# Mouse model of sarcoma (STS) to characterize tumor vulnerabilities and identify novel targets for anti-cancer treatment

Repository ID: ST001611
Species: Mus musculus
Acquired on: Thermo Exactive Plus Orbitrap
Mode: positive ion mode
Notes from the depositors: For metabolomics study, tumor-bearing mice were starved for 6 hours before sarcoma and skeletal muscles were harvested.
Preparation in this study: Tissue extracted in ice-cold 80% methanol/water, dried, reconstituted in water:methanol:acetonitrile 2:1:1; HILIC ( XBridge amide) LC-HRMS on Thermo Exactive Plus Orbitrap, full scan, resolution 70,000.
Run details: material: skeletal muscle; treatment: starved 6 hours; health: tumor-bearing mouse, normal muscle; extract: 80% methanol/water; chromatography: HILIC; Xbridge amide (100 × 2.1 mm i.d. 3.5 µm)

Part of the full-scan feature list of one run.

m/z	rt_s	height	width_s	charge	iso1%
429.373	144	6.6e4	11	-	-
719.059	144	6.4e4	18	-	-
697.366	144	6.4e4	21	1	37
283.050	144	5.5e4	18	-	-
395.048	144	5.4e4	17	-	-
376.342	144	5.0e4	10	-	-
389.057	144	4.9e4	20	-	-
497.374	144	4.8e4	11	-	-
301.178	144	4.7e4	20	-	-
725.397	144	4.4e4	28	-	-
714.066	144	4.1e4	20	-	-
181.038	144	3.9e4	27	-	-
344.042	144	3.5e4	16	-	-
707.076	144	3.5e4	21	-	-
753.428	144	3.4e4	21	-	-
415.220	144	3.1e4	23	-	-
391.780	144	3.1e4	5	-	-
448.401	144	2.9e4	5	-	-
395.363	144	2.7e4	10	-	-
168.033	144	2.7e4	26	-	-
155.011	144	2.4e4	22	-	-
449.324	144	2.3e4	22	-	-
156.081	144	2.1e4	17	-	-
425.137	144	2.0e4	18	-	-
135.102	144	2.0e4	14	-	-
165.091	145	3.1e5	11	1	10
401.342	145	1.6e5	9	1	31
533.351	145	4.9e4	9	-	-
221.021	145	4.5e4	26	-	-
431.389	145	3.1e4	9	-	-
169.134	145	2.3e4	25	-	-
127.050	145	2.0e4	16	-	-
185.115	147	1.1e5	20	-	-
257.136	147	4.6e4	18	-	-
194.135	147	2.5e4	17	-	-
385.347	147	2.2e4	7	-	-
397.379	148	1.8e5	10	1	25
103.087	148	5.3e4	15	-	-
116.891	148	3.5e4	17	-	-
781.459	148	2.6e4	23	-	-
502.368	148	2.0e4	9	-	-
377.212	148	1.9e4	15	-	-
96.922	149	3.4e5	18	-	-
80.948	149	2.0e5	21	-	-
74.071	149	1.7e5	22	-	-
98.919	149	1.1e5	20	-	-
638.338	149	7.5e4	13	1	39
621.311	149	6.6e4	13	1	36
82.945	149	6.5e4	18	-	-
209.106	149	5.2e4	20	-	-
157.084	149	5.2e4	20	-	-
458.384	149	4.9e4	13	-	-
105.954	149	4.4e4	17	-	-
139.915	149	4.2e4	17	-	-
447.384	149	3.4e4	10	-	-
320.237	149	2.9e4	12	-	-
708.650	149	2.6e4	10	-	-
666.369	149	2.2e4	9	-	-
548.427	149	2.2e4	9	-	-
267.100	149	2.1e4	13	-	-
526.362	150	4.4e5	9	2	57
155.155	150	2.6e5	28	1	9
398.242	150	1.4e5	22	1	21
540.427	150	8.1e4	11	-	-
371.284	150	6.0e4	12	-	-
183.186	150	5.7e4	37	-	-
544.351	150	3.4e4	11	2	93
372.300	150	3.0e4	11	-	-
317.116	150	2.8e4	15	-	-
335.126	150	2.6e4	18	-	-
250.215	150	2.6e4	18	-	-
158.118	150	2.3e4	13	-	-
108.081	150	2.1e4	15	-	-
184.087	150	2.0e4	13	-	-
371.396	150	2.0e4	9	-	-
351.244	151	1.3e5	7	3	51
71.085	151	7.6e4	9	-	-
122.097	151	3.8e4	16	-	-
115.070	151	2.7e4	28	-	-
328.233	151	2.0e4	9	-	-
83.049	153	4.6e5	12	1	6
147.066	153	4.1e5	12	1	7
430.286	153	1.7e5	9	1	27
450.048	153	4.4e4	16	-	-
84.081	153	3.2e4	21	-	-
538.282	153	3.1e4	16	-	-
758.651	153	2.5e4	9	-	-
517.303	153	2.4e4	15	-	-
499.293	153	2.2e4	11	-	-
246.785	153	2.0e4	11	-	-
354.337	154	4.1e5	12	1	24
241.180	154	4.0e5	12	1	14
763.607	154	9.3e4	11	1	53
92.828	154	6.7e4	12	-	-
501.055	154	5.7e4	12	-	-
470.317	154	4.4e4	7	-	-
541.430	154	2.6e4	9	-	-
551.063	154	2.5e4	13	-	-
713.068	155	3.5e5	18	-	-
715.065	155	2.6e5	18	1	10
446.054	155	1.5e5	17	-	-
444.057	155	1.4e5	18	-	-
448.052	155	1.0e5	17	-	-
71.085	155	8.9e4	6	-	-
71.084	155	8.0e4	12	-	-
351.100	155	6.3e4	18	-	-
442.060	155	5.5e4	18	-	-
406.390	155	4.6e4	7	-	-
554.058	155	4.0e4	17	-	-
552.061	155	3.8e4	18	-	-
712.069	155	3.5e4	21	-	-
503.052	155	2.8e4	13	-	-
467.231	155	2.7e4	10	-	-
207.124	155	2.5e4	15	-	-
680.480	155	2.4e4	26	-	-
444.405	155	2.4e4	10	-	-
494.367	155	2.0e4	10	-	-
144.982	156	3.7e5	17	-	-
359.241	156	3.3e5	20	1	18
375.215	156	3.0e5	20	1	18
114.893	156	2.3e5	18	-	-
429.241	156	2.0e5	18	1	23
146.981	156	1.8e5	17	-	-
414.216	156	1.6e5	22	-	-
170.072	156	1.3e5	43	1	15
354.286	156	1.2e5	18	1	16
413.267	156	1.1e5	18	1	26
103.956	156	9.3e4	17	-	-
454.369	156	8.9e4	10	1	33
457.278	156	7.5e4	22	1	28
473.252	156	6.7e4	21	-	-
447.348	156	6.5e4	12	-	-
192.160	156	5.1e4	17	-	-
663.455	156	5.0e4	22	1	50
449.267	156	4.8e4	9	-	-
360.325	156	4.7e4	6	-	-
392.288	156	4.6e4	15	-	-
304.228	156	4.5e4	18	-	-
203.082	156	4.3e4	7	-	-
237.137	156	4.3e4	21	-	-
251.126	156	3.9e4	17	-	-
94.065	156	3.7e4	20	-	-
553.060	156	3.7e4	18	-	-
437.303	156	3.7e4	20	-	-
102.128	156	3.3e4	21	-	-
473.317	156	3.3e4	11	-	-
498.464	156	3.2e4	6	-	-
170.855	156	2.9e4	17	-	-
304.743	156	2.7e4	15	-	-
352.358	156	2.7e4	7	-	-
577.449	156	2.7e4	7	2	72
301.142	156	2.2e4	21	-	-
445.636	158	2.4e5	17	-	-
130.065	158	1.9e5	21	1	10
221.163	158	1.5e5	22	-	-
446.305	158	9.7e4	14	-	-
667.952	158	9.1e4	12	1	31
121.966	158	8.5e4	17	-	-
675.677	158	7.2e4	5	1	48
148.040	158	7.1e4	8	-	-
640.394	158	4.8e4	7	2	74
376.298	158	4.4e4	6	-	-
123.965	158	4.3e4	17	-	-
157.076	158	3.6e4	7	-	-
321.316	158	3.3e4	5	-	-
314.334	158	2.9e4	5	-	-
201.135	158	2.5e4	13	-	-
143.082	158	2.2e4	10	-	-
577.520	159	3.7e5	7	1	40
191.082	159	3.2e5	5	-	-
766.560	159	2.5e5	6	1	45
174.079	159	1.0e5	7	-	-
603.536	159	9.3e4	7	1	49
792.574	159	8.0e4	6	-	-
749.533	159	6.1e4	6	-	-
128.071	159	3.9e4	17	-	-
108.056	160	3.0e5	3	-	-
134.064	160	2.3e5	5	-	-
165.114	160	1.9e5	5	-	-
270.191	160	1.0e5	3	-	-
83.060	160	9.4e4	4	-	-
137.071	160	8.2e4	5	-	-
142.087	160	5.3e4	7	-	-
440.373	161	4.3e5	5	-	-
253.165	161	3.5e5	5	-	-
203.122	161	3.1e5	5	-	-
96.044	161	2.9e5	6	-	-
314.218	161	2.6e5	5	-	-
554.288	161	2.6e5	6	-	-
106.588	161	2.6e5	6	-	-
97.040	161	2.6e5	6	-	-
145.097	161	2.5e5	3	-	-
476.375	161	2.5e5	5	-	-
442.389	161	2.2e5	6	1	27
85.026	161	2.1e5	6	-	-
175.087	161	1.8e5	12	-	-
480.405	161	1.8e5	6	-	-
788.616	161	1.8e5	7	1	49
106.084	161	1.7e5	5	-	-
328.234	161	1.7e5	6	-	-
230.140	161	1.7e5	5	-	-
650.440	161	1.7e5	6	-	-
599.504	161	1.5e5	7	-	-
676.418	161	1.5e5	5	-	-
353.248	161	1.4e5	5	-	-
215.139	161	1.4e5	5	-	-
267.180	161	1.4e5	5	-	-
209.139	161	1.4e5	3	-	-
478.389	161	1.3e5	5	-	-
224.077	161	1.3e5	6	-	-
500.375	161	1.2e5	3	-	-
187.144	161	1.2e5	6	-	-
148.043	161	1.1e5	19	-	-
372.261	161	9.0e4	3	-	-
221.092	161	8.2e4	6	-	-
86.060	161	8.2e4	3	-	-
716.449	161	8.0e4	6	-	-
620.393	161	7.8e4	3	-	-
189.058	161	6.5e4	7	-	-
810.600	161	3.9e4	15	-	-
580.361	162	3.4e5	11	1	31
72.045	162	3.2e5	5	-	-
887.565	162	3.2e5	6	1	57
516.300	162	2.8e5	8	1	15
445.971	162	2.6e5	6	-	-
480.279	162	2.6e5	6	-	-
79.021	162	2.5e5	5	-	-
788.544	162	2.4e5	6	1	48
79.041	162	2.2e5	5	-	-
498.289	162	2.1e5	6	-	-
100.084	162	2.0e5	5	-	-
508.304	162	2.0e5	5	-	-
625.520	162	1.9e5	6	1	46
651.535	162	1.9e5	7	1	64
284.207	162	1.8e5	6	-	-
812.544	162	1.7e5	6	-	-
760.585	162	1.7e5	7	1	48
758.569	162	1.7e5	8	1	46
420.311	162	1.6e5	5	-	-
389.269	162	1.4e5	5	-	-
493.364	162	1.1e5	6	-	-
808.513	162	1.1e5	6	-	-
806.570	162	1.1e5	7	-	-
622.407	162	1.1e5	5	-	-
885.549	162	1.1e5	6	1	37
596.335	162	9.5e4	6	-	-
530.288	162	9.4e4	5	-	-
597.336	162	9.0e4	6	-	-
834.528	162	8.9e4	7	-	-
782.569	162	8.6e4	7	1	66
884.541	162	8.4e4	6	-	-
786.601	162	7.1e4	7	-	-
606.377	162	6.8e4	5	-	-
876.558	162	5.6e4	5	-	-
144.102	162	3.3e4	17	-	-
172.097	162	2.2e4	18	-	-
790.559	163	3.3e5	6	1	41
384.312	163	2.8e5	6	-	-
426.382	163	2.3e5	8	-	-
261.131	163	2.2e5	6	-	-
133.086	163	2.0e5	7	-	-
440.337	163	2.0e5	6	-	-
623.349	163	1.7e5	7	1	38
594.377	163	1.3e5	8	1	37
813.685	163	1.2e5	9	1	70
608.393	163	1.1e5	6	1	24
636.387	163	1.1e5	8	1	36
717.062	163	1.0e5	9	-	-
668.453	163	1.0e5	13	-	-
177.112	163	9.5e4	7	-	-
501.054	163	8.7e4	11	-	-
78.034	163	8.6e4	5	-	-
621.333	163	8.5e4	5	-	-
497.061	163	8.0e4	11	-	-
217.105	163	7.6e4	8	-	-
523.333	163	6.8e4	6	-	-
522.339	163	6.2e4	5	-	-
814.556	163	5.6e4	5	-	-
650.403	163	5.3e4	7	-	-
570.283	163	3.2e4	7	-	-
503.052	163	2.3e4	8	-	-
313.330	165	2.5e5	18	1	9
713.067	165	2.4e5	9	-	-
711.070	165	2.2e5	9	-	-
715.065	165	2.0e5	9	-	-
355.264	165	1.5e5	9	1	30
526.314	165	1.2e5	10	1	26
89.060	165	1.1e5	8	-	-
305.158	165	1.1e5	8	-	-
499.057	165	1.0e5	11	-	-
438.321	165	9.8e4	6	-	-
212.150	165	7.6e4	6	-	-
194.081	165	7.1e4	8	-	-
82.537	165	5.3e4	32	-	-
572.371	165	4.1e4	8	-	-
284.295	165	3.6e4	14	-	-
450.049	165	3.5e4	6	-	-
454.354	165	3.3e4	6	-	-
189.040	165	3.2e4	14	-	-
570.355	166	3.3e5	8	1	34
388.255	166	2.6e5	8	1	24
327.202	166	2.1e5	7	-	-
176.038	166	2.1e5	19	-	-
373.274	166	1.9e5	9	-	-
506.361	166	1.6e5	7	1	33
391.285	166	1.6e5	251	-	-
286.181	166	1.4e5	11	-	-
392.279	166	1.4e5	5	-	-
446.054	166	1.2e5	9	-	-
444.057	166	1.0e5	9	-	-
140.002	166	7.0e4	25	-	-
124.025	166	5.7e4	26	-	-
190.054	166	5.6e4	17	-	-
242.087	166	5.3e4	14	-	-
93.077	166	5.0e4	5	-	-
798.564	166	2.2e4	25	-	-
122.081	166	2.2e4	8	-	-
151.097	167	2.2e5	8	-	-
432.281	167	1.5e5	9	-	-
508.377	167	1.3e5	8	1	22
227.176	167	7.5e4	7	-	-
279.094	167	6.2e4	33	-	-
482.421	167	5.7e4	12	-	-
663.454	167	4.8e4	26	-	-
393.050	167	4.7e4	7	-	-
719.059	167	4.6e4	7	-	-
133.097	167	4.6e4	5	-	-
209.105	167	3.9e4	11	-	-
221.020	167	3.8e4	118	-	-
168.123	167	3.5e4	5	-	-
189.124	167	3.4e4	7	-	-
115.958	167	3.3e4	12	-	-
329.230	167	3.0e4	14	-	-
283.150	167	2.8e4	24	-	-
287.044	167	2.6e4	6	-	-
436.356	167	2.4e4	7	-	-
157.134	167	2.1e4	7	-	-
358.296	168	3.9e5	6	1	21
456.406	168	1.7e5	15	1	33
548.373	168	1.6e5	12	1	32
476.307	168	9.2e4	6	-	-
414.322	168	7.8e4	7	-	-
98.975	168	7.3e4	32	-	-
826.539	168	4.7e4	12	1	63
697.366	168	4.7e4	26	1	39
822.565	168	4.2e4	28	-	-
302.124	168	3.9e4	10	-	-
240.072	168	3.8e4	8	-	-
566.346	168	3.6e4	12	-	-
504.346	168	3.5e4	10	-	-
279.171	168	2.9e4	15	-	-
490.330	168	2.8e4	5	-	-
81.017	168	2.7e4	5	-	-
753.428	168	2.6e4	12	-	-
800.523	168	2.5e4	8	-	-
431.277	168	1.9e4	5	-	-
121.040	169	4.3e5	14	1	7
106.032	169	1.2e5	14	-	-
528.309	169	1.0e5	6	-	-
343.296	169	5.7e4	6	-	-
492.346	169	4.3e4	7	-	-
206.067	169	2.9e4	91	-	-
725.398	169	2.5e4	12	-	-
93.045	169	2.5e4	11	-	-
401.223	169	2.3e4	8	-	-
486.296	171	1.4e5	7	1	25
548.276	171	1.1e5	6	-	-
185.129	171	7.2e4	8	-	-
142.035	171	6.0e4	31	-	-
402.254	171	5.8e4	11	-	-
488.313	171	5.5e4	8	-	-
583.325	171	5.5e4	15	-	-
564.360	171	3.4e4	10	-	-
601.335	171	3.4e4	17	-	-
470.233	171	2.7e4	7	-	-
86.097	172	2.8e5	15	-	-
356.280	172	2.5e5	8	1	24
173.129	172	1.8e5	11	-	-
452.313	172	1.3e5	8	1	19
302.215	172	1.3e5	6	-	-
820.549	172	5.5e4	25	-	-
410.291	172	4.5e4	7	-	-
543.327	172	3.8e4	13	-	-
357.218	172	3.5e4	14	-	-
361.274	172	3.3e4	12	-	-
131.118	172	2.8e4	12	-	-
528.426	172	2.5e4	11	-	-
823.567	172	2.3e4	11	-	-
158.013	172	2.1e4	13	-	-
366.264	173	3.1e5	7	1	19
470.385	173	2.4e5	8	1	29
250.094	173	1.2e5	7	-	-
550.388	173	1.1e5	11	1	37
182.031	173	7.1e4	18	-	-
450.299	173	5.6e4	5	-	-
490.354	173	3.7e4	6	-	-
230.248	173	2.4e4	12	-	-
524.278	173	2.3e4	5	-	-
278.248	174	2.5e5	18	1	21
364.191	174	1.6e5	12	1	26
